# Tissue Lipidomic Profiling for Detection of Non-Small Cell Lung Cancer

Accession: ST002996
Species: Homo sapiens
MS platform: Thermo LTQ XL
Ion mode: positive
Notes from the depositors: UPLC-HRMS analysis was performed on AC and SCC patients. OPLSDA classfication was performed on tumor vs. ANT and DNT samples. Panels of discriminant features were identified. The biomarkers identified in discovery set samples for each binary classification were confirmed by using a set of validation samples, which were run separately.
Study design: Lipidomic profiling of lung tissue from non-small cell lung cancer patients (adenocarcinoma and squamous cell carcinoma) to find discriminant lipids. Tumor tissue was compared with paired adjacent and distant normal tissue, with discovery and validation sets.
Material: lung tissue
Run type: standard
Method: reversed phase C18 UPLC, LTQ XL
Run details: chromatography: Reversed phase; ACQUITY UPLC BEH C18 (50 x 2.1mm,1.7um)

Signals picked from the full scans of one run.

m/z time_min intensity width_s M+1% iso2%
356.3129 4.43 2.5e3 36 - -
213.1510 4.43 1.4e3 17 - -
53.9865 4.43 1.2e3 31 - -
436.3435 4.47 1.2e4 89 - -
556.5240 4.47 5.6e3 12 37 -
250.1742 4.47 2.1e3 113 - -
460.2713 4.47 1.3e3 19 - -
79.0224 4.47 1.3e3 26 - -
283.6385 4.47 1.1e3 17 - -
306.2403 4.51 2.3e3 101 - -
458.4362 4.51 1.9e3 34 - -
457.3951 4.51 1.4e3 12 - -
189.3114 4.51 1.1e3 46 - -
294.2041 4.51 9.2e2 17 - -
189.3282 4.55 1.5e3 106 - -
272.2206 4.55 1.5e3 15 - -
189.3202 4.55 1.4e3 70 - -
197.3207 4.59 7.7e3 17 - -
386.3502 4.59 3.5e3 62 - -
210.1320 4.59 2.2e3 158 - -
199.2411 4.59 2.0e3 36 - -
146.9798 4.59 1.9e3 19 - -
88.0746 4.63 3.7e4 19 - -
384.3356 4.63 5.0e3 58 - -
171.1498 4.63 4.7e3 58 - -
457.4311 4.63 4.2e3 99 - -
967.2044 4.63 2.6e3 29 - -
98.0588 4.63 1.4e3 19 - -
169.1252 4.63 1.4e3 26 - -
152.0695 4.67 2.6e4 45 - -
328.2862 4.67 7.6e3 26 - -
152.9462 4.67 2.5e3 46 - -
619.0151 4.67 2.4e3 22 - -
174.1279 4.67 2.3e3 63 - -
302.3033 4.67 2.0e3 80 - -
141.1010 4.67 1.7e3 92 - -
236.1112 4.67 1.6e3 76 - -
139.0492 4.67 1.6e3 22 - -
132.0644 4.67 1.4e3 24 - -
156.1006 4.67 8.7e2 14 - -
59.0595 4.71 5.3e4 14 - -
114.0902 4.71 6.8e3 12 - -
122.0799 4.71 3.1e3 67 - -
143.1166 4.71 2.8e3 34 - -
388.3900 4.71 2.6e3 56 - -
62.0591 4.71 1.8e3 32 - -
255.1934 4.71 1.5e3 31 - -
320.9684 4.71 1.1e3 12 - -
524.6440 4.71 1.1e3 17 - -
273.4880 4.75 5.1e3 24 - -
244.1913 4.75 2.1e3 38 - -
370.2922 4.75 1.8e3 54 - -
88.5497 4.75 1.7e3 66 - -
159.1115 4.75 1.5e3 37 - -
197.3159 4.79 7.0e3 19 - -
431.3861 4.79 3.5e3 36 - -
109.0748 4.79 2.6e3 51 - -
116.1058 4.79 2.6e3 51 - -
96.0796 4.79 2.3e3 109 - -
412.3747 4.79 1.9e3 50 - -
121.1249 4.79 1.5e3 28 - -
197.3966 4.79 1.5e3 12 - -
197.2355 4.79 1.4e3 12 - -
195.1220 4.83 3.7e4 14 - -
205.0732 4.83 3.4e3 21 - -
383.4007 4.83 2.8e3 37 - -
88.5517 4.83 1.3e3 14 - -
168.1236 4.87 3.9e3 34 - -
218.1391 4.87 2.9e3 25 - -
97.0385 4.87 2.3e3 19 - -
199.2427 4.87 1.7e3 43 - -
172.0953 4.87 1.7e3 19 - -
53.5487 4.87 1.3e3 34 - -
278.9355 4.91 1.0e3 23 - -
241.8038 4.95 2.0e3 36 - -
315.8246 4.95 1.9e3 36 - -
188.1285 4.95 1.8e3 21 - -
179.0898 4.95 1.6e3 22 - -
113.0697 4.95 1.5e3 15 - -
76.0748 4.95 1.4e3 38 - -
427.3860 4.95 1.2e3 10 - -
392.2888 4.99 6.2e3 16 - -
220.9328 4.99 3.3e3 43 - -
413.2653 4.99 1.9e3 17 - -
275.2752 4.99 1.8e3 13 - -
218.2101 4.99 1.7e3 32 - -
338.3197 4.99 1.7e3 19 - -
135.0017 4.99 1.7e3 18 - -
457.4378 5.03 2.6e3 82 - -
178.1228 5.03 2.4e3 22 - -
374.3470 5.03 2.1e3 11 - -
282.1216 5.03 1.4e3 17 - -
124.0857 5.03 1.3e3 15 - -
280.5218 5.03 1.0e3 9 - -
199.2386 5.04 4.9e3 22 - -
112.0493 5.04 3.8e3 47 - -
64.0160 5.04 2.5e3 9 - -
429.4181 5.04 2.4e3 15 - -
157.1324 5.04 2.1e3 18 - -
238.0484 5.04 1.9e3 13 - -
197.3937 5.04 1.7e3 14 - -
60.4508 5.04 1.5e3 30 - -
100.1110 5.06 3.9e4 18 - -
143.1165 5.06 3.0e3 12 - -
172.1330 5.06 2.4e3 7 - -
386.3551 5.06 2.2e3 14 - -
125.1061 5.06 1.9e3 25 - -
234.1319 5.06 1.6e3 8 - -
190.1235 5.06 1.4e3 10 - -
61.0639 5.07 4.6e4 7 - -
496.5030 5.07 1.1e4 7 25 -
197.3146 5.07 7.5e3 13 - -
698.4930 5.07 7.0e3 8 69 -
228.1965 5.07 2.8e3 47 - -
727.5269 5.07 2.7e3 8 - -
191.0549 5.07 1.4e3 13 - -
186.2201 5.07 1.3e3 19 - -
457.3965 5.07 1.3e3 5 - -
111.0905 5.09 1.7e4 44 - -
96.0466 5.09 7.3e3 19 - -
496.5102 5.09 5.2e3 9 - -
167.0133 5.09 4.0e3 39 - -
796.9398 5.09 3.5e3 54 - -
144.1014 5.09 3.1e3 7 - -
125.0697 5.09 2.7e3 14 - -
68.7768 5.09 1.2e3 46 - -
213.1509 5.09 1.1e3 5 - -
726.5251 5.11 4.6e3 11 50 -
168.1237 5.11 4.2e3 8 - -
194.1159 5.11 3.5e3 45 - -
330.3374 5.11 1.9e3 14 - -
1142.2673 5.11 1.5e3 26 - -
121.0468 5.11 1.2e3 8 - -
373.3439 5.13 9.3e3 8 - -
205.0865 5.13 3.0e3 22 - -
315.8144 5.13 1.6e3 4 - -
169.1253 5.13 1.4e3 12 - -
97.0384 5.13 1.3e3 11 - -
384.3549 5.14 4.0e3 144 - -
130.1588 5.14 2.9e3 18 - -
53.9745 5.14 2.1e3 29 - -
53.9793 5.14 1.6e3 44 - -
360.3593 5.14 1.5e3 17 - -
184.1698 5.14 1.3e3 6 - -
201.1104 5.14 1.3e3 19 - -
129.1012 5.14 1.3e3 15 - -
1229.8948 5.16 2.0e3 7 - -
124.0951 5.16 1.2e3 17 - -
199.1882 5.16 8.5e2 8 - -
97.0749 5.18 1.8e3 88 - -
178.1577 5.18 1.7e3 35 - -
283.6385 5.18 1.3e3 10 - -
187.1062 5.18 1.3e3 42 - -
59.0595 5.20 5.1e4 7 - -
61.0639 5.20 4.5e4 11 - -
120.0433 5.20 2.3e4 133 - -
158.1171 5.20 2.5e3 7 - -
279.1515 5.20 1.5e3 5 - -
53.5470 5.20 1.4e3 44 - -
360.1777 5.20 1.2e3 13 - -
116.0805 5.20 1.1e3 7 - -
524.6374 5.20 1.1e3 5 - -
320.9679 5.20 1.0e3 12 - -
88.0746 5.21 3.6e4 30 - -
967.1918 5.21 2.4e3 8 - -
137.0458 5.21 2.0e3 50 - -
413.2638 5.21 1.7e3 16 - -
328.2617 5.21 1.6e3 13 - -
182.9835 5.21 1.5e3 12 - -
149.0220 5.21 1.4e3 5 - -
197.2347 5.21 1.3e3 12 - -
137.0698 5.21 1.2e3 12 - -
171.1481 5.23 4.6e4 255 3 -
161.0705 5.23 3.3e3 10 - -
231.1143 5.23 1.6e3 7 - -
143.0802 5.23 1.3e3 14 - -
121.1188 5.25 3.4e3 19 - -
429.8655 5.25 3.0e3 10 - -
164.1438 5.25 2.2e3 67 - -
329.2892 5.25 2.0e3 39 - -
115.0855 5.25 1.9e3 23 - -
197.1286 5.25 1.8e3 14 - -
132.0019 5.25 1.3e3 10 - -
202.1419 5.25 1.3e3 10 - -
111.0905 5.27 1.7e4 54 - -
324.2184 5.27 7.8e3 40 - -
197.3173 5.27 7.1e3 16 - -
104.0865 5.27 1.8e3 11 - -
282.9271 5.27 1.7e3 12 - -
314.2668 5.27 1.7e3 18 - -
191.0519 5.27 1.6e3 11 - -
130.1214 5.27 1.3e3 18 - -
755.4799 5.27 1.2e3 5 - -
374.3467 5.28 2.7e3 20 - -
161.1060 5.28 1.6e3 12 - -
199.2434 5.28 1.5e3 21 - -
100.0746 5.30 1.1e4 103 - -
338.3311 5.30 2.7e3 23 - -
338.3239 5.30 2.5e3 10 - -
288.9198 5.30 1.7e3 7 - -
